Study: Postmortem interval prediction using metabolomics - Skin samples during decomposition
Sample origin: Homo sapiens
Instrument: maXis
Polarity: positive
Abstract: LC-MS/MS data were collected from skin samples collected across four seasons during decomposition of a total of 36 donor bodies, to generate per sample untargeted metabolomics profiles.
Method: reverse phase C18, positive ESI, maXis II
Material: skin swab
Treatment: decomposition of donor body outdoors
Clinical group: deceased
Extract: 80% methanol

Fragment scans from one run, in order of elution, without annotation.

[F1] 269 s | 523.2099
# Abundant
105.024 164.052 184.124 193.047 223.114 223.173 250.901 261.102 261.140 263.112 321.222 343.154 360.284 381.235 403.177 437.177 443.215 463.097 463.188 464.201 487.298 521.170 521.352
# Less abundant
231.079 283.126 331.059 337.097 434.184

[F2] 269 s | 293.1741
# Abundant
93.067 293.171
# Less abundant
107.084 109.062 119.088 127.117 165.090 177.086 177.125 183.076 183.097 185.083 188.074 193.109 194.055 199.003 211.069 215.113 226.091 235.126 265.192 275.171 275.198 277.146 277.215 291.101 291.161 291.217

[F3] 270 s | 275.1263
# Abundant
275.124
# Less abundant
95.007 95.085 157.084 163.072 171.107 173.145 181.042 211.091 217.087 231.046 234.158 235.084 237.171 241.141 241.171 245.071 257.175 273.077
# Low abundance
122.060 233.095 235.118 273.243

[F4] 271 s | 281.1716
# Abundant
77.042 81.067 93.058 95.087 97.065 109.095 125.087 125.131 147.114 157.119 159.071 161.133 165.083 166.059 185.100 199.085 206.105 211.035 211.069 219.170 225.080 245.168 247.104 247.158 253.169 263.127 263.194 279.169

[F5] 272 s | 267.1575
# Abundant
267.156
# Less abundant
145.072 152.063 165.091 181.130 205.196 226.041 233.154 249.137 249.156 249.185 251.193 265.143
# Low abundance
240.270 251.149 263.025

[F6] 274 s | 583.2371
# Abundant
583.241
# Less abundant
201.128 202.129 267.156 283.130 299.115 337.098 343.142 403.171 463.188 523.209 524.205
# Low abundance
173.107 177.125 217.173 261.103 263.120 286.238 338.121 345.176 348.184 349.199 464.168 464.206 465.199 580.349 581.335 581.370

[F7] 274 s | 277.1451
# Abundant
95.088 105.073 145.070 151.045 151.061 152.063 155.070 157.068 163.103 166.078 195.091 195.120 196.124 213.127 218.117 223.093 233.137 249.189
# Less abundant
149.098 153.970 163.150 173.116 175.863 191.091 213.094 230.959 261.219 269.210

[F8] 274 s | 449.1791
# Abundant
149.026 149.060 193.084 237.074 449.179
# Less abundant
89.061 105.033 150.062 194.073 203.131 205.086 211.097 227.127 233.071 237.028 238.089 241.143 245.116 245.141 259.152 281.104 327.140 341.101 411.240 429.242 447.216
# Low abundance
261.098 433.243

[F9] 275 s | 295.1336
# Abundant
211.077 295.135
# Less abundant
183.081 212.084 277.217
# Low abundance
97.103 109.051 137.128 147.074 151.099 153.073 163.142 165.060 165.076 168.034 179.827 183.137 184.083 187.086 193.060 196.051 215.036 237.087 253.082 256.050 261.227 279.205 293.153

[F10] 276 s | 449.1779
# Abundant
449.176
# Less abundant
105.035 149.021 149.062 163.077 193.066 193.090 229.052 229.073 233.076 237.075 327.124 411.246 429.238 447.191 447.239
# Low abundance
148.988 150.069 179.089 192.063 205.076 228.997 261.091 277.161 281.001 341.114 387.188 446.209

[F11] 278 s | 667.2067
# Abundant
337.103 353.100 354.103
# Less abundant
97.064 127.117 157.096 165.076 173.135 177.091 181.105 183.120 185.104 227.061 235.136 246.163 338.093 351.135 351.211 353.201 353.240 354.064 354.210 365.134 429.204 453.094 610.177 610.328 665.337

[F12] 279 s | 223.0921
# Abundant
149.025 177.055
# Less abundant
101.065 149.005 159.116 159.953 178.050 200.056 223.094
# Low abundance
113.074 135.106 151.032 177.195 177.959 178.032 183.090 184.154 193.159 195.112 195.134 207.107

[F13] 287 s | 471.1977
# Abundant
233.073 261.111
# Less abundant
262.112 469.148
# Low abundance
97.067 102.065 107.086 167.032 185.119 211.101 221.097 227.125 234.044 234.066 234.093 253.769 259.085 260.101 277.065 290.159 304.229 321.257 391.237 393.279 437.271 453.235 469.040 469.207

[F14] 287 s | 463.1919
# Abundant
463.194
# Less abundant
347.109
# Low abundance
108.049 163.038 167.124 177.053 189.038 191.090 227.126 233.086 243.076 245.109 247.076 251.198 254.143 255.169 261.107 261.132 267.162 271.103 307.156 309.178 348.087 443.263 461.092 461.207 461.262 461.325

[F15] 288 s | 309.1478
# Abundant
145.035 151.115 291.183 293.204 307.187
# Less abundant
92.042 121.056 123.123 147.099 149.055 155.090 159.079 163.078 213.997 219.059 221.095 231.084 231.138 249.112 263.201 267.098 269.132 275.077 275.243 277.210 292.095 293.170 302.167

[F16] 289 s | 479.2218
# Abundant
233.078
# Less abundant
234.085 269.136
# Low abundance
165.090 211.130 234.058 235.084 238.098 261.102 267.154 270.141 270.190 273.075 275.194 351.122 459.251 463.265 477.234 477.274

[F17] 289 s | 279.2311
# Abundant
279.228
# Less abundant
93.074 95.080 113.087 125.089 135.116 137.130 149.037 149.093 149.111 151.127 153.124 156.082 164.137 166.033 166.064 174.135 195.095 205.195 209.157 218.098 233.112 235.103 261.180 261.210 263.177 277.173 277.225

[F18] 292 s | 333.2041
# Abundant
149.059 333.200
# Less abundant
127.110 139.115 150.065 152.092 155.110 155.141 169.105 173.118 179.145 181.167 187.106 243.216 261.210 262.219 265.110 268.059 279.241 280.240 295.229 297.243 313.238 331.154
# Low abundance
111.083 149.021 278.089 299.214

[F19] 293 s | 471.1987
# Abundant
233.073 261.107
# Less abundant
234.083 262.111 469.160 469.201
# Low abundance
91.056 147.110 179.056 189.164 197.081 221.111 221.151 227.187 228.115 229.113 232.995 247.078 263.108 263.164 267.084 289.138 293.219 302.145 349.152 397.167 410.184 469.073

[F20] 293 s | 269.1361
# Abundant
269.135
# Less abundant
233.186
# Low abundance
95.076 124.082 127.114 131.053 133.107 145.109 149.054 152.092 163.065 164.062 187.914 191.165 205.162 211.102 215.991 227.240 232.148 233.152 233.223 249.037 250.106 251.153 251.196 252.194 253.193 267.157

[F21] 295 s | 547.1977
# Abundant
337.104
# Less abundant
233.079 335.088 338.107
# Low abundance
121.086 125.097 161.091 177.096 203.886 209.079 234.045 234.088 235.072 261.109 307.145 309.138 309.214 335.023 335.213 336.091 337.197 337.239 339.119 339.169 361.225 527.223 545.277 545.354

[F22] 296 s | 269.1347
# Abundant
269.135
# Less abundant
155.106 178.119 178.136 251.198
# Low abundance
91.052 97.092 105.029 121.101 127.114 149.123 167.030 178.995 179.183 181.123 204.046 211.086 211.106 211.195 216.176 221.125 233.200 237.130 239.058 251.162 252.174 267.145 267.166

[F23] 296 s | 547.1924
# Abundant
337.105
# Less abundant
233.080 335.093 338.097
# Low abundance
171.108 182.060 195.092 233.033 234.084 235.091 245.134 259.069 259.142 261.105 335.181 336.104 336.981 337.201 339.109 340.114 341.108 371.192 435.158 445.312 526.254 529.277 545.321 545.353

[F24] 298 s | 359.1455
# Abundant
163.074 359.144
# Less abundant
109.051 149.053 159.117 161.064 164.076 170.998 197.074 267.095 305.191
# Low abundance
105.032 123.082 125.085 157.073 163.033 179.063 181.120 193.071 197.046 197.124 212.113 221.883 231.013 313.110 317.192 357.186 357.258

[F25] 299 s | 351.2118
# Abundant
351.212
# Less abundant
86.093 131.070 149.065 171.121 181.152 183.103 193.046 248.087 269.035 293.141 293.210 298.243 333.195 335.211 349.181
# Low abundance
101.060 105.062 126.068 185.116 290.285 291.181 302.199 314.258 323.218 333.267 345.084 349.064

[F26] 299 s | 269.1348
# Abundant
99.045 119.076 141.014 141.125 149.139 208.092 215.165 217.074 251.160 255.048 267.155 267.196
# Less abundant
164.152 249.051

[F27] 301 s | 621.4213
# Abundant
307.095 621.418
# Less abundant
308.098 337.106 338.108
# Low abundance
129.073 149.041 226.974 233.075 261.087 279.164 281.096 305.167 307.147 309.096 309.670 335.210 336.954 365.136 379.105 381.123 383.243 387.151 441.312 449.191 468.229 603.216 619.374

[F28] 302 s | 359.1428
# Abundant
105.034 121.030 147.046 163.076 179.070 359.146
# Less abundant
91.047 107.091 119.050 125.097 149.056 155.105 164.073 164.091 191.006 197.014 200.145 211.101 219.967 237.116 239.167 259.212 273.137 303.211 322.131 339.211 341.220 357.185

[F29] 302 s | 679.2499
# Abundant
337.104 365.134
# Less abundant
338.106 366.140
# Low abundance
105.072 135.062 165.092 212.123 213.093 235.099 299.762 322.133 336.208 337.331 338.236 339.093 339.231 349.172 349.274 363.177 364.156 364.973 365.203 367.141 390.201 467.284 551.298 659.380

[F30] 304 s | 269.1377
# Abundant
269.139
# Less abundant
93.067 111.119 126.098 141.118 142.080 149.125 153.075 161.115 165.167 167.041 179.186 205.018 205.204 212.209 221.050 223.193 225.189 235.093 235.166 236.131 249.218 252.211 258.025 267.135 267.157 267.185 267.212

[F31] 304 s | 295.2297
# Abundant
277.217 278.218 295.226
# Less abundant
123.122 125.094 139.033 155.077 159.140 161.093 166.017 167.140 175.153 177.141 180.144 185.162 189.095 196.980 197.020 212.085 215.015 223.126 249.168 272.084 276.155 276.201 279.192 279.233 293.156

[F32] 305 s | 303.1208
# Abundant
303.119
# Less abundant
125.060 176.058 221.162
# Low abundance
89.030 111.085 129.123 145.008 149.063 168.102 183.158 195.073 211.196 232.988 233.096 247.137 263.117 283.073 285.180 300.869

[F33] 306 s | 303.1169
# Abundant
106.037 197.179 201.120 201.150 222.135 227.127 229.122 237.223 241.208 243.123 247.094 260.157 265.221 269.152 281.020

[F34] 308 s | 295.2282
# Abundant
97.068 149.066 151.097 165.098 173.132 179.139 183.081 189.114 209.148 219.212 237.212 275.193 277.215 278.177 278.216 279.223 280.229 293.216
# Less abundant
99.084 141.094 181.130 195.133 195.180 231.201 249.177 258.245 259.201 293.186

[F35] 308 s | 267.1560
# Abundant
267.154
# Less abundant
99.036 106.030 125.052 164.123 167.112 173.117 179.144 205.106 209.109 210.076 221.155 221.959 231.210 248.163 249.166 249.201 251.166 265.238

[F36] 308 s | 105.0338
# Abundant
105.036

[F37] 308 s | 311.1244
# Abundant
295.229 309.209 311.122
# Less abundant
95.067 97.067 107.090 109.065 138.061 149.120 165.129 189.110 194.109 221.122 233.095 241.198 249.203 259.203 263.211 267.067 275.155 275.209 276.211 277.201 291.188 292.202 293.207 295.190
# Low abundance
237.065

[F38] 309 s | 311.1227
# Abundant
295.228 311.126
# Less abundant
142.915 142.942 143.106 147.114 155.101 161.131 165.083 165.127 188.114 195.020 195.135 205.127 217.145 237.170 250.888 255.128 267.049 275.181 275.207 291.170 291.203 293.187 293.213 294.204 309.175 309.204

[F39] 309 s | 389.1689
# Abundant
136.912 147.082 149.031 179.144 189.094 190.934 190.947 190.967 192.938 208.956 215.061 234.810 243.173 245.131 271.221 295.145 323.100 333.104 341.115 342.083 359.101 359.147 360.115 365.171 371.178 387.089 387.199 387.270

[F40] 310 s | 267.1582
# Abundant
97.097 107.083 125.100 127.143 133.084 135.062 146.107 164.110 182.131 210.099 225.124 233.052 233.173 238.181 251.134 263.986 265.135 265.193
# Less abundant
265.243

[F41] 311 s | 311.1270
# Abundant
295.235 311.126
# Less abundant
123.112 125.101 159.037 159.119 173.123 175.112 183.110 191.139 207.168 209.129 209.256 211.078 223.149 233.087 233.167 246.178 255.135 262.220 291.178 291.200 292.191 293.265 294.171 295.192 309.129 309.173

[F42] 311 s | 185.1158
# Abundant
85.102 185.113
# Less abundant
102.067 107.094 141.080 149.136 181.105

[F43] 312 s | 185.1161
# Abundant
185.113
# Less abundant
95.073 109.091 119.062 166.095

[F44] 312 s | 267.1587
# Abundant
267.156
# Less abundant
105.040 123.120 125.099 139.082 139.149 141.093 145.105 151.112 163.062 178.085 183.132 189.166 203.159 205.200 207.128 208.101 209.081 213.084 225.030 231.159 251.178 251.203 265.137 265.254

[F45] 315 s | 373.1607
# Abundant
373.158
# Less abundant
139.073 149.049 163.084 173.119 179.084 189.118 201.152 218.138 227.047 261.112 278.198 295.242 307.188 308.895 328.238 337.244 351.157 357.224 370.265 371.189 371.269
# Low abundance
267.969 268.254 281.241 331.196 357.189 366.177

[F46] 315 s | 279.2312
# Abundant
279.228
# Less abundant
109.096 123.115 125.132 127.097 127.112 135.060 136.112 149.062 151.151 160.121 165.096 187.140 209.144 220.195 224.178 237.155 249.147 251.180 260.129 260.232 261.123 261.149 263.161 263.204 277.077
# Low abundance
211.172 235.072

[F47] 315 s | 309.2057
# Abundant
95.045 107.076 125.098 154.097 189.130 207.142 291.141 291.193 292.203 293.211
# Less abundant
96.089 127.067 129.050 135.077 137.098 149.034 163.096 165.043 167.115 193.118 213.111 219.117 229.080 273.181 275.199 283.022 307.150 307.188

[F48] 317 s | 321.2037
# Abundant
321.207
# Less abundant
132.094 145.089 149.064 167.111 179.084 197.187 206.117 249.176 258.148 259.171 261.053 269.105 279.165 285.085 294.213 303.230 305.200 317.186 319.186 319.278
# Low abundance
164.085 218.155 301.198 317.913 319.113

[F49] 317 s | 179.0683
# Abundant
121.031 121.131 157.981 161.077 163.054

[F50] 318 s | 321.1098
# Abundant
321.108
# Less abundant
163.116 187.153 227.047 227.166 237.122 241.138 243.166 243.206 247.189 257.278 262.092 277.165 289.138 301.194 305.151 319.194 319.237 319.314
# Low abundance
145.091 151.068 186.120 199.129 219.117 257.139 260.171 274.126 301.115

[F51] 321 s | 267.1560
# Abundant
267.155
# Less abundant
107.083 121.099 123.067 127.056 141.134 167.112 197.007 213.131 223.080 225.042 239.154 243.018 249.133 249.202 250.155 251.118 265.145 265.163
# Low abundance
155.884 231.178
